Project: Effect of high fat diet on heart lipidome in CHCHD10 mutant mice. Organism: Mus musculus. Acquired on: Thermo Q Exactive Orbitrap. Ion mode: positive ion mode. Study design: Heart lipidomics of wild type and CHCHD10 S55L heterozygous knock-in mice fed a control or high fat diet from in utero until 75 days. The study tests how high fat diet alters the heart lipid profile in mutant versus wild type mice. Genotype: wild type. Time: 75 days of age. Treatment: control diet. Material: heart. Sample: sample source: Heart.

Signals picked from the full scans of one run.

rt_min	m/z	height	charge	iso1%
4.44	603.2923	1.1e6	1	33
4.44	464.3367	6.6e5	1	32
4.44	638.3293	6.2e5	1	32
4.44	659.2547	3.7e5	1	33
4.46	665.2665	4.2e5	1	34
4.46	280.2631	3.3e5	1	21
4.48	437.3733	4.2e5	1	32
4.57	337.2734	4.9e5	1	25
4.57	597.3034	2.6e5	1	29
4.69	372.3099	1.7e6	1	24
4.69	468.3083	3.9e5	1	23
4.75	518.3240	2.5e6	1	30
4.77	288.2530	3.3e6	1	18
4.77	310.2350	1.1e6	1	19
4.79	396.3105	8.8e5	1	25
4.92	565.2700	8.8e5	1	27
4.96	466.3524	5.0e5	1	29
4.98	337.2730	6.9e5	1	25
4.98	509.2868	2.8e5	1	27
5.02	468.3076	3.5e6	1	27
5.02	494.3231	3.1e6	1	27
5.02	1135.6698	8.8e5	1	87
5.02	363.2885	5.5e5	1	22
5.02	652.2916	4.3e5	1	42
5.02	623.3167	3.3e5	1	43
5.04	606.2943	5.4e6	1	32
5.04	710.2777	4.8e5	1	30
5.04	550.3279	4.8e5	1	37
5.04	624.4660	4.3e5	1	42
5.04	675.2986	4.1e5	1	34
5.04	658.3080	3.4e5	1	21
5.04	1157.6525	2.7e5	1	101
5.06	398.3255	1.4e6	1	25
5.06	422.3255	9.5e5	1	22
5.08	800.5706	3.7e5	-	-
5.14	756.5451	4.9e5	1	46
5.16	572.2970	4.6e5	1	35
5.18	332.3304	4.9e5	1	23
5.18	655.3149	3.1e5	1	35
5.20	340.3202	3.1e5	1	31
5.22	712.5192	8.5e5	1	43
5.24	606.2944	2.6e6	1	35
5.24	591.3235	1.6e6	1	21
5.24	1111.6699	7.7e5	1	63
5.24	675.4067	2.8e5	-	-
5.24	1115.6033	2.8e5	1	86
5.24	1113.5867	2.4e5	-	-
5.26	582.2942	5.3e6	1	34
5.26	596.3331	3.9e6	1	40
5.26	385.2727	2.5e6	1	28
5.26	1051.5757	1.8e6	1	58
5.26	564.2485	1.4e6	1	30
5.26	570.2559	1.1e6	1	30
5.26	1087.6701	1.1e6	1	62
5.26	1069.6235	9.8e5	1	71
5.26	1073.5582	8.2e5	1	51
5.26	1091.6037	8.0e5	1	67
5.26	1095.5391	3.3e5	-	-
5.26	1109.6506	3.3e5	-	-
5.26	684.1986	2.5e5	1	39
5.26	632.2259	2.5e5	-	-
5.28	516.3052	1.4e6	1	30
5.28	668.4928	1.1e6	1	44
5.28	532.2793	7.9e5	1	29
5.28	651.2988	3.0e5	-	-
5.30	618.3148	2.8e5	-	-
5.31	613.3263	5.9e5	1	34
5.33	424.3410	2.5e6	1	30
5.33	567.2855	1.5e6	-	-
5.33	624.4663	9.1e5	1	36
5.33	589.2663	3.8e5	1	32
5.33	486.3786	3.3e5	1	40
5.35	408.2484	3.7e5	1	17
5.37	558.2944	4.4e6	1	32
5.37	1039.6697	5.8e5	1	78
5.37	610.3085	3.6e5	-	-
5.37	627.2978	3.3e5	-	-
5.37	1061.6515	3.0e5	1	53
5.37	1067.6048	3.0e5	1	57
5.37	604.2910	2.8e5	-	-
5.37	1063.6672	2.6e5	1	60
5.39	512.3341	4.8e5	1	31
5.39	666.4769	4.0e5	1	42
5.39	1045.6236	3.8e5	1	70
5.41	592.3363	1.5e6	1	37
5.41	580.4402	8.1e5	1	39
5.41	399.2497	5.2e5	1	30
5.43	610.3489	8.7e5	1	36
5.43	608.3107	7.5e5	1	38
5.43	492.3670	4.8e5	1	52
5.43	366.3358	4.5e5	1	24
5.43	1027.5764	3.1e5	1	79
5.45	524.2738	2.8e6	1	27
5.45	572.3335	1.8e6	1	38
5.45	361.2728	1.3e6	1	25
5.45	546.2558	7.0e5	1	27
5.45	540.2487	4.4e5	-	-
5.45	622.4513	3.3e5	-	-
5.45	279.1584	3.1e5	-	-
5.45	1003.5750	2.4e5	1	55
5.47	554.2866	4.0e6	1	32
5.47	452.2759	9.8e5	1	21
5.47	576.2685	5.7e5	1	39
5.47	536.4149	5.0e5	1	31
5.51	578.4255	2.6e5	-	-
5.53	282.2784	4.2e6	1	18
5.53	300.2890	2.7e6	1	20
5.53	639.3424	1.4e6	1	32
5.53	661.3245	4.2e5	1	35
5.53	281.2944	4.1e5	1	22
5.53	655.3149	2.9e5	-	-
5.55	593.3006	1.5e6	1	33
5.55	760.5826	6.7e5	-	-
5.55	810.5984	6.1e5	-	-
5.55	876.7985	5.3e5	1	54
5.55	615.2832	4.0e5	1	34
5.55	573.3025	3.0e5	-	-
5.55	376.2586	2.9e5	-	-
5.55	477.3797	2.4e5	-	-
5.57	478.2919	4.2e6	-	-
5.57	1039.6693	1.2e6	1	53
5.57	834.5986	6.8e5	-	-
5.57	337.2728	6.5e5	1	23
5.57	610.3081	5.8e5	1	27
5.57	502.3274	5.3e5	1	28
5.57	807.5697	5.2e5	-	-
5.57	1061.6516	5.1e5	1	73
5.57	604.2904	3.6e5	1	17
5.57	902.8150	3.6e5	1	60
5.57	758.5677	3.5e5	-	-
5.57	850.7828	3.3e5	-	-
5.57	900.7981	3.3e5	-	-
5.57	662.2792	2.8e5	1	53
5.57	512.4152	2.7e5	-	-
5.57	643.2718	2.5e5	-	-
5.59	468.3675	3.7e6	1	31
5.59	528.3079	1.5e6	1	35
5.59	548.3336	6.0e5	1	37
5.59	598.3485	4.9e5	-	-
5.59	627.2983	4.8e5	1	32
5.59	586.3489	4.1e5	1	35
5.59	303.2312	2.5e5	-	-
5.61	470.3848	3.9e5	1	34
5.61	550.2887	3.1e5	-	-
5.65	398.3256	4.5e6	1	26
5.65	482.3233	3.5e6	1	25
5.65	530.2862	8.8e5	1	30
5.65	450.3568	3.9e5	1	36
5.65	504.3052	3.3e5	-	-
5.67	284.3305	1.6e6	1	20
5.67	481.2699	5.4e5	1	25
5.67	569.3017	4.4e5	1	54
5.67	459.2878	3.8e5	1	29
5.67	329.2248	3.5e5	1	17
5.69	584.3108	3.8e5	1	38
5.69	599.3180	3.1e5	1	40
5.71	581.3074	5.2e5	1	27
5.71	619.3162	4.7e5	1	31
5.71	621.3003	2.4e5	1	48
5.73	592.3362	2.6e6	1	36
5.73	339.2887	1.5e6	1	22
5.73	608.3101	1.0e6	1	31
5.73	562.3492	4.9e5	1	36
5.75	500.2739	1.3e6	1	27
5.75	511.3027	3.7e5	1	28
5.75	522.2562	3.2e5	-	-
5.77	596.3700	2.1e6	1	39
5.77	645.3322	1.3e6	1	34
5.77	533.2841	4.8e5	1	31
5.77	667.3143	3.7e5	1	41
5.77	556.3025	3.6e5	1	31
5.77	800.5716	3.2e5	1	31
5.79	482.3679	3.5e5	1	24
5.81	485.2867	2.2e6	1	25
5.81	467.2763	2.0e6	1	26
5.81	313.2731	1.9e6	1	20
5.81	507.2690	1.7e6	1	24
5.81	449.2654	1.0e6	1	27
5.81	529.2508	5.5e5	1	30
5.81	515.3833	5.2e5	1	32
5.81	756.5457	3.6e5	1	51
5.83	508.3392	2.1e6	1	28
5.85	302.3048	1.6e6	1	20
5.85	284.2943	3.6e5	1	22
5.87	712.5194	6.1e5	1	43
5.87	806.5681	4.6e5	1	53
5.87	438.3419	4.3e5	1	24
5.87	834.6001	4.2e5	1	54
5.87	598.3496	3.9e5	1	31
5.87	810.5998	3.6e5	1	48
5.87	760.5829	3.3e5	-	-
5.87	782.5686	2.7e5	-	-
5.89	550.2897	1.9e6	1	31
5.89	572.2719	6.1e5	1	26
5.89	387.2887	4.7e5	1	27
5.89	504.3079	3.8e5	1	27
5.89	566.2640	3.0e5	1	33
5.91	507.2860	2.4e5	1	24
5.93	534.2950	1.2e6	1	26
5.93	668.4934	8.1e5	1	42
